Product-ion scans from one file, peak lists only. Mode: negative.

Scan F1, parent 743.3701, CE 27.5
(60.9918, 16) / (88.0028, 4) / (88.9868, 100) / (89.0231, 17)

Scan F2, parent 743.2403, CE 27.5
(59.0125, 71) / (68.9969, 32) / (69.0332, 14) / (71.0125, 42) / (85.0283, 7) / (89.0231, 39) / (101.0232, 60) / (113.0234, 14) /
(119.0338, 19) / (121.0283, 5) / (123.0440, 10) / (127.0391, 5) / (147.0440, 9) / (175.0392, 12) / (179.0553, 7) / (181.0500, 7) /
(203.0344, 16) / (467.1558, 9) / (479.1566, 12) / (511.1458, 20) / (563.1789, 7) / (743.2398, 100)

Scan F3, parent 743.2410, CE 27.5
(59.0125, 100) / (68.9969, 57) / (69.0333, 35) / (71.0126, 86) / (85.0282, 15) / (89.0232, 87) / (95.0127, 36) / (101.0233, 89) /
(113.0233, 32) / (119.0339, 33) / (121.0285, 29) / (123.0441, 95) / (149.0236, 23) / (149.0598, 18) / (155.0341, 66) / (179.0554, 60) /
(193.0500, 34) / (225.0766, 14) / (355.1033, 55) / (373.1139, 17) / (415.1244, 19) / (511.1458, 18)

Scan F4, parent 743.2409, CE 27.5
(59.0125, 73) / (68.9969, 33) / (69.0333, 16) / (71.0126, 42) / (85.0284, 8) / (89.0232, 36) / (101.0233, 59) / (113.0234, 12) /
(119.0340, 16) / (123.0442, 10) / (127.0390, 6) / (147.0444, 11) / (175.0394, 10) / (179.0555, 8) / (181.0501, 5) / (191.0554, 5) /
(203.0345, 18) / (467.1565, 8) / (479.1573, 12) / (511.1454, 18) / (563.1785, 6) / (743.2405, 100)

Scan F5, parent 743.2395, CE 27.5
(59.0125, 29) / (68.9969, 24) / (69.0333, 50) / (71.0126, 25) / (85.0283, 19) / (89.0232, 15) / (93.0335, 15) / (95.0126, 19) /
(97.0284, 50) / (101.0233, 58) / (113.0235, 19) / (123.0442, 28) / (135.0446, 10) / (137.0236, 11) / (149.0600, 17) / (155.0342, 66) /
(179.0346, 8) / (191.0556, 24) / (193.0500, 21) / (471.1508, 8) / (511.1473, 15) / (743.2406, 100)

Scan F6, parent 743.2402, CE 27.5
(59.0125, 69) / (68.9969, 29) / (69.0333, 17) / (71.0126, 56) / (89.0232, 72) / (95.0127, 35) / (101.0233, 62) / (113.0234, 26) /
(119.0339, 29) / (121.0285, 14) / (123.0441, 62) / (149.0235, 15) / (155.0341, 73) / (161.0448, 15) / (179.0554, 100) / (193.0500, 25) /
(209.0814, 18) / (225.0764, 23) / (355.1033, 11) / (373.1137, 15) / (387.1299, 13) / (511.1458, 64)

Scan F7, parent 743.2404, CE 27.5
(59.0125, 100) / (68.9968, 26) / (69.0332, 31) / (71.0125, 66) / (85.0283, 22) / (89.0232, 47) / (95.0126, 35) / (97.0283, 42) /
(101.0232, 67) / (113.0233, 35) / (119.0339, 15) / (123.0441, 61) / (139.0392, 10) / (149.0598, 10) / (155.0341, 89) / (191.0555, 12) /
(193.0498, 11) / (225.0768, 18) / (373.1137, 25) / (475.1453, 12) / (563.1758, 12) / (743.2406, 77)

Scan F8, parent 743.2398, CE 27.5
(59.0125, 100) / (68.9969, 36) / (69.0333, 26) / (71.0126, 81) / (85.0282, 15) / (89.0232, 99) / (95.0127, 31) / (101.0233, 68) /
(113.0234, 31) / (119.0340, 36) / (121.0285, 22) / (123.0441, 55) / (149.0235, 22) / (149.0598, 16) / (155.0342, 57) / (161.0449, 15) /
(179.0554, 92) / (191.0555, 22) / (193.0499, 40) / (225.0766, 17) / (355.1034, 40) / (511.1460, 55)

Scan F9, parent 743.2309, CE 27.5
(59.0125, 28) / (61.9870, 54) / (71.0125, 17) / (89.0231, 11) / (101.0233, 14) / (122.0602, 8) / (123.0440, 8) / (191.0562, 8) /
(241.0978, 10) / (243.1135, 33) / (244.0613, 68) / (253.0611, 9) / (255.0771, 15) / (256.0605, 15) / (269.0930, 74) / (311.1033, 11) /
(313.0828, 30) / (321.0875, 8) / (391.1299, 10) / (667.2151, 18) / (711.2034, 9) / (743.2309, 100)

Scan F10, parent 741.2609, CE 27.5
(85.0282, 6) / (93.0334, 4) / (135.0440, 4) / (161.0235, 4) / (191.0553, 100) / (192.0589, 3) / (353.0876, 9) / (741.2609, 12)

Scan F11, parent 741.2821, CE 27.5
(59.0125, 29) / (69.0332, 27) / (71.0125, 23) / (85.0282, 5) / (89.0231, 25) / (93.0334, 8) / (97.0283, 41) / (101.0233, 12) /
(113.0234, 9) / (119.0337, 9) / (123.0442, 6) / (149.0598, 16) / (167.0703, 6) / (179.0550, 4) / (191.0550, 7) / (193.0498, 39) /
(373.1136, 100) / (374.1166, 8)

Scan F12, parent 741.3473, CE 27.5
(59.0124, 9) / (61.9870, 17) / (69.0332, 4) / (71.0124, 7) / (78.9578, 12) / (85.0282, 4) / (93.0333, 8) / (96.9587, 5) /
(101.0231, 4) / (135.0440, 8) / (152.9946, 10) / (173.0450, 5) / (191.0555, 40) / (209.1179, 100) / (210.1212, 5) / (227.1286, 26) /
(253.0928, 6) / (253.2175, 5) / (277.2169, 19) / (445.2072, 10) / (505.2585, 15) / (741.3492, 25)

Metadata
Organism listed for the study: Lonicera japonica
Mass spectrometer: Q Exactive
Dataset: Reference metabolome of Lonicera japonica, several tissues, redundant spectra removed
